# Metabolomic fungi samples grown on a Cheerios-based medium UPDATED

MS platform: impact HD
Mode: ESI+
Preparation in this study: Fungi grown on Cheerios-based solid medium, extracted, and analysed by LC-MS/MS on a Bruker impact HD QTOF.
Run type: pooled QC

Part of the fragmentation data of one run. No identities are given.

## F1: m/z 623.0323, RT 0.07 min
292.9205 (6), 331.9408 (6), 351.9617 (7), 371.9697 (10), 393.9721 (15), 413.9727 (10), 415.9741 (10), 455.9868 (15), 475.9875 (14), 477.9863 (28), 540.0040 (83), 541.0110 (7), 558.0180 (30), 623.0293 (100)

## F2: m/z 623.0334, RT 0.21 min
247.9303 (10), 290.9408 (8), 352.9518 (8), 373.9772 (12), 393.9650 (25), 413.9834 (22), 455.9831 (24), 457.9825 (8), 475.9915 (9), 477.9901 (37), 540.0062 (93), 541.0076 (9), 558.0177 (42), 623.0345 (100)

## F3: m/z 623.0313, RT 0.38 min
267.9380 (5), 353.9514 (13), 393.9679 (14), 413.9701 (8), 414.9642 (7), 415.9691 (6), 455.9943 (18), 475.9904 (21), 477.9922 (31), 540.0065 (68), 541.0108 (12), 558.0110 (24), 602.0125 (5), 623.0331 (100)

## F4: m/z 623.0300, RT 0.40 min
125.9904 (7), 309.9629 (9), 393.9693 (17), 413.9761 (19), 415.9729 (7), 455.9942 (7), 475.9861 (11), 477.9872 (37), 478.9705 (8), 540.0065 (100), 541.0048 (14), 558.0199 (22), 559.0121 (10), 623.0302 (98)

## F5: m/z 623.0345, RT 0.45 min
204.9740 (7), 227.9545 (7), 245.9327 (9), 393.9752 (14), 413.9762 (12), 414.9716 (10), 455.9829 (22), 475.9980 (15), 477.9858 (23), 540.0041 (65), 541.0038 (9), 558.0220 (22), 559.0247 (9), 623.0311 (100)

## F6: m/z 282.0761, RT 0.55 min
123.0814 (5), 182.0599 (43), 210.0548 (39), 210.0915 (38), 211.0542 (16), 211.0941 (10), 238.0881 (100), 239.0907 (22), 282.0768 (46)

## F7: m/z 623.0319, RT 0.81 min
290.9304 (7), 331.9506 (10), 393.9707 (14), 413.9873 (7), 415.9768 (11), 455.9817 (12), 457.9828 (12), 475.9879 (19), 477.9947 (24), 494.0105 (6), 540.0031 (86), 541.0117 (12), 558.0175 (16), 623.0322 (100)

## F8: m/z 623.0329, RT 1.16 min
289.9477 (8), 373.9741 (6), 393.9686 (26), 413.9749 (19), 415.9737 (13), 455.9899 (14), 468.3940 (11), 475.9636 (7), 477.9934 (19), 493.9891 (10), 540.0078 (100), 541.0020 (12), 558.0203 (35), 623.0358 (92)

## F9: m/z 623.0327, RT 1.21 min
331.9494 (18), 393.9722 (13), 394.9636 (7), 413.9751 (8), 416.9589 (8), 455.9899 (7), 457.9841 (12), 475.9896 (17), 477.9886 (29), 540.0091 (95), 541.0094 (8), 558.0150 (33), 602.0303 (7), 623.0338 (100)

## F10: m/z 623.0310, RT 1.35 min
267.9401 (7), 333.9439 (8), 393.9666 (13), 413.9709 (7), 415.9725 (7), 455.9909 (10), 475.9847 (18), 477.9907 (27), 478.9958 (12), 540.0075 (75), 541.0034 (13), 558.0140 (25), 559.0203 (8), 623.0328 (100)

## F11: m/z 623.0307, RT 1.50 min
287.9498 (6), 289.9397 (7), 331.9555 (6), 337.1079 (6), 393.9628 (9), 414.9713 (8), 415.9723 (9), 455.9881 (9), 475.9924 (16), 477.9847 (27), 478.9907 (14), 540.0056 (77), 558.0109 (25), 623.0343 (100)

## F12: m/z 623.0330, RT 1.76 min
269.9352 (8), 331.9503 (6), 349.9551 (7), 353.9622 (7), 393.9677 (11), 413.9803 (13), 415.9714 (7), 455.9856 (9), 475.9969 (11), 477.9884 (14), 540.0055 (69), 541.0134 (7), 558.0151 (24), 623.0345 (100)

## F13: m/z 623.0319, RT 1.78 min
311.9503 (7), 349.9639 (7), 393.9703 (19), 415.9666 (15), 455.9976 (11), 457.9866 (7), 475.9898 (8), 477.9936 (34), 493.9996 (7), 540.0054 (84), 541.0063 (11), 558.0221 (32), 623.0344 (100)

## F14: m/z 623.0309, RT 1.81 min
290.0039 (7), 329.9743 (10), 336.9502 (7), 393.9671 (15), 413.9690 (10), 415.9783 (10), 455.9904 (12), 457.9843 (8), 475.9929 (19), 477.9900 (44), 540.0031 (85), 541.0092 (19), 558.0194 (27), 623.0292 (100)

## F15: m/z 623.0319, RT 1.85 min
289.9383 (7), 331.9571 (7), 353.9596 (7), 393.9725 (11), 415.9747 (9), 416.9486 (7), 455.9797 (9), 475.9972 (13), 477.9858 (16), 519.9730 (7), 540.0007 (86), 541.0139 (12), 558.0180 (30), 623.0342 (100)

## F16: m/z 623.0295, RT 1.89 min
287.9482 (8), 351.9588 (10), 352.0205 (8), 393.9679 (11), 413.9771 (7), 415.9748 (9), 455.9881 (14), 457.9827 (10), 475.9919 (20), 477.9869 (35), 540.0048 (70), 541.0125 (6), 558.0130 (31), 623.0321 (100)

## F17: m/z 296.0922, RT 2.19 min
95.0793 (7), 168.0234 (5), 201.0747 (6), 208.0749 (8), 236.0733 (27), 268.0571 (11), 268.0990 (6), 269.0649 (5), 296.0928 (100)

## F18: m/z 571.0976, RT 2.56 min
156.0115 (8), 226.0255 (4), 271.0331 (6), 293.0144 (15), 295.1158 (8), 301.0731 (100), 302.0753 (15), 303.0692 (7)

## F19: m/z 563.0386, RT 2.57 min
156.0116 (13), 271.0315 (13), 293.0141 (100), 294.0177 (11), 295.0111 (13), 295.1154 (20), 295.1525 (5), 301.0757 (4), 311.0225 (7)

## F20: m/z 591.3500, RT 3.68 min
233.1322 (14), 278.1905 (100), 279.1942 (20)

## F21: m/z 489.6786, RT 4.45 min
268.0968 (9), 314.0870 (9), 319.0984 (6), 328.1029 (28), 333.1137 (28), 342.1186 (100), 343.1213 (12), 489.6795 (14)

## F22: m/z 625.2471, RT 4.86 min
123.0408 (3), 123.0830 (2), 195.0630 (8), 281.1003 (27), 282.1013 (4), 367.1375 (35), 368.1418 (7), 453.1746 (20), 454.1773 (4), 539.2108 (14), 540.2155 (4), 622.0325 (9), 623.0264 (2), 625.2468 (100)

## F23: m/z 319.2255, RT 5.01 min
95.0477 (13), 95.0904 (9), 97.0672 (7), 109.1008 (9), 111.0814 (9), 121.0988 (8), 123.0804 (10), 125.0983 (7), 135.0838 (6), 139.0747 (6), 149.0601 (8), 169.0850 (8), 284.1966 (6), 319.2250 (100)

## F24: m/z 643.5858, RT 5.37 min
97.0645 (14), 121.0128 (28), 123.0813 (10), 137.0077 (42), 153.0037 (36), 155.0185 (37), 171.0137 (100), 172.0143 (12), 195.0981 (10), 329.1551 (10), 391.3061 (71), 392.3073 (24), 393.3079 (10), 643.5854 (43)

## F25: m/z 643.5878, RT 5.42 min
121.0140 (35), 123.0411 (10), 123.0799 (10), 137.0089 (44), 153.0037 (49), 155.0190 (47), 171.0144 (100), 172.0144 (22), 173.0095 (11), 391.3068 (63), 392.3084 (16), 393.3076 (13), 407.3035 (11), 643.5872 (33)

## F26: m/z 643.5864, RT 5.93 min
121.0138 (28), 123.0416 (13), 137.0085 (46), 153.0028 (42), 155.0184 (27), 171.0140 (100), 172.0146 (12), 181.0859 (9), 209.0787 (9), 341.1577 (10), 391.3073 (67), 392.3067 (20), 407.3039 (9), 643.5864 (40)

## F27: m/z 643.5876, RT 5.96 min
121.0134 (25), 123.0420 (20), 137.0083 (40), 153.0032 (45), 155.0190 (36), 171.0145 (100), 172.0154 (13), 237.1105 (10), 255.1174 (9), 329.1566 (8), 391.3082 (58), 392.3104 (17), 407.3038 (10), 643.5867 (29)

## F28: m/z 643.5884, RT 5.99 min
121.0134 (25), 123.0414 (9), 137.0088 (44), 153.0040 (30), 155.0199 (24), 171.0148 (100), 172.0142 (13), 173.0109 (8), 181.0855 (9), 329.1596 (10), 391.3073 (54), 392.3110 (13), 407.2992 (10), 643.5885 (29)

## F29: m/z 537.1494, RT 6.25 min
73.0470 (14), 123.0801 (18), 223.0645 (46), 225.0443 (46), 266.9979 (16), 281.0493 (13), 285.0106 (73), 286.0100 (15), 287.0059 (14), 299.0628 (51), 300.0636 (19), 355.0703 (100), 356.0718 (23), 357.0696 (22)

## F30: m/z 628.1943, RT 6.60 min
223.0638 (48), 224.0651 (12), 225.0432 (28), 281.0508 (11), 285.0099 (38), 286.0105 (10), 299.0620 (51), 300.0617 (13), 355.0705 (100), 356.0708 (38), 357.0673 (21), 359.0290 (29), 360.0300 (10), 371.1015 (19)

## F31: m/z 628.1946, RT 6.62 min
73.0476 (13), 223.0635 (53), 224.0645 (12), 225.0438 (26), 281.0515 (12), 285.0100 (39), 286.0111 (12), 299.0627 (54), 300.0621 (17), 355.0700 (100), 356.0712 (32), 357.0678 (18), 359.0273 (30), 371.1020 (16)

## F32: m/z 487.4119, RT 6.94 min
97.0642 (5), 122.0948 (4), 123.0439 (6), 123.0806 (6), 139.0736 (8), 179.1060 (5), 181.0831 (6), 209.0792 (11), 223.0978 (7), 237.1125 (5), 251.0866 (4), 255.1228 (4), 485.3864 (8), 487.4127 (100)

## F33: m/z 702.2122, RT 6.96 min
167.0553 (13), 223.0638 (47), 225.0440 (22), 285.0096 (28), 299.0616 (53), 300.0615 (15), 341.0182 (11), 355.0697 (100), 356.0706 (35), 357.0685 (18), 359.0287 (50), 360.0285 (16), 371.1014 (25), 429.0886 (19)

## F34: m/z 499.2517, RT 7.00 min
122.0967 (43), 123.0411 (76), 123.0805 (58), 179.0669 (64), 181.0827 (100), 183.0631 (53), 195.0975 (71), 197.0767 (47), 209.0771 (63), 221.1150 (44), 223.0918 (47), 237.1109 (98), 255.1223 (73), 267.1205 (48)

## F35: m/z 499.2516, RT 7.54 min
121.0626 (29), 123.0422 (100), 137.0578 (39), 179.1058 (36), 181.0846 (69), 195.0997 (36), 197.0801 (40), 209.0794 (30), 223.0945 (29), 237.1116 (48), 239.1257 (29), 253.1074 (30), 255.1226 (56), 295.1518 (37)

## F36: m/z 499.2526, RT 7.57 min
121.0624 (60), 122.0965 (63), 123.0424 (74), 137.0580 (69), 139.0770 (49), 181.0836 (99), 183.0644 (54), 195.0994 (68), 223.0932 (56), 237.1107 (78), 255.1218 (100), 267.1217 (52), 295.1559 (53), 499.2587 (60)

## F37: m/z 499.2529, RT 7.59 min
121.0637 (28), 122.0949 (41), 123.0424 (100), 123.0797 (31), 137.0567 (43), 137.0962 (29), 181.0843 (62), 193.0834 (47), 197.0786 (39), 223.0939 (47), 237.1091 (50), 251.1261 (29), 255.1225 (43), 295.1548 (27)

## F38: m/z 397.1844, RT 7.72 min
122.0949 (40), 123.0417 (100), 181.0834 (71), 183.0633 (48), 193.0833 (55), 195.1025 (46), 207.0997 (53), 209.0792 (95), 223.0932 (85), 237.1108 (57), 251.0901 (36), 251.1229 (44), 267.1194 (81), 397.1877 (55)

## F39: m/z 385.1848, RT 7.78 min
121.0620 (44), 121.1021 (13), 123.0427 (71), 137.0574 (21), 138.0664 (16), 164.0838 (12), 179.0681 (13), 181.0840 (25), 183.0637 (45), 195.1005 (24), 197.0803 (24), 223.0927 (12), 237.1113 (12), 255.1208 (100)

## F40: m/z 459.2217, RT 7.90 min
95.0476 (6), 122.0959 (13), 123.0418 (20), 123.0800 (6), 137.0567 (10), 181.0847 (19), 183.0619 (12), 193.0851 (6), 197.0805 (11), 255.1202 (18), 269.1352 (8), 329.1559 (11), 457.3499 (100), 459.2268 (6)

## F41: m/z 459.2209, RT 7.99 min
123.0407 (12), 137.0574 (8), 139.0069 (5), 175.0288 (7), 181.0857 (5), 255.1212 (10), 269.1357 (8), 329.1566 (6), 391.1463 (10), 409.1590 (10), 433.1945 (11), 457.2329 (6), 457.3506 (100), 459.2153 (5)

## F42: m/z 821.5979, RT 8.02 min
123.0399 (8), 137.0578 (4), 195.0980 (4), 197.0806 (3), 209.0788 (4), 255.1201 (4), 329.1573 (3), 385.1802 (4), 387.1966 (3), 403.1911 (3), 455.2288 (3), 461.2334 (3), 819.0225 (3), 821.5971 (100)

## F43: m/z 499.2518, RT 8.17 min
122.0949 (67), 123.0425 (100), 137.0589 (45), 179.0692 (50), 181.0840 (88), 195.1013 (49), 197.0794 (52), 223.0944 (55), 237.1111 (56), 239.1251 (41), 253.1057 (50), 255.1216 (72), 295.1527 (52), 497.2708 (43)

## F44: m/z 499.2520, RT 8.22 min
122.0974 (46), 123.0419 (100), 137.0556 (60), 165.0539 (52), 181.0844 (89), 183.0626 (37), 193.0835 (53), 195.1007 (64), 197.0839 (55), 223.0929 (36), 237.1071 (52), 253.1017 (52), 253.1433 (53), 255.1202 (35)

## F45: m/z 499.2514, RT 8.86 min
123.0421 (100), 137.0560 (33), 177.0896 (33), 179.1049 (29), 181.0832 (59), 183.0642 (36), 195.0999 (58), 197.0788 (36), 223.0951 (44), 235.1304 (35), 237.1101 (55), 253.1025 (30), 255.1215 (76), 295.1491 (33)

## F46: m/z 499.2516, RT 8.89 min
123.0410 (100), 137.0569 (82), 177.0889 (58), 179.1064 (47), 181.0831 (70), 195.1004 (90), 223.0958 (54), 235.1305 (51), 237.1106 (55), 253.1064 (51), 255.1217 (95), 295.1546 (68), 497.2706 (45), 499.2534 (47)

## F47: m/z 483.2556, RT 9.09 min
122.0964 (65), 123.0415 (100), 137.0565 (50), 179.1062 (57), 181.0819 (92), 193.0828 (74), 195.1013 (42), 197.0770 (44), 209.0785 (60), 223.0941 (57), 235.1314 (51), 237.1091 (94), 251.1272 (43), 295.1537 (42)

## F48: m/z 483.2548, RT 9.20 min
123.0420 (100), 137.0571 (32), 177.0884 (29), 179.0679 (30), 181.0836 (55), 195.0984 (44), 209.0772 (45), 221.1156 (29), 223.0940 (49), 237.1092 (84), 255.1206 (39), 295.1526 (38), 351.1822 (30), 483.2562 (37)
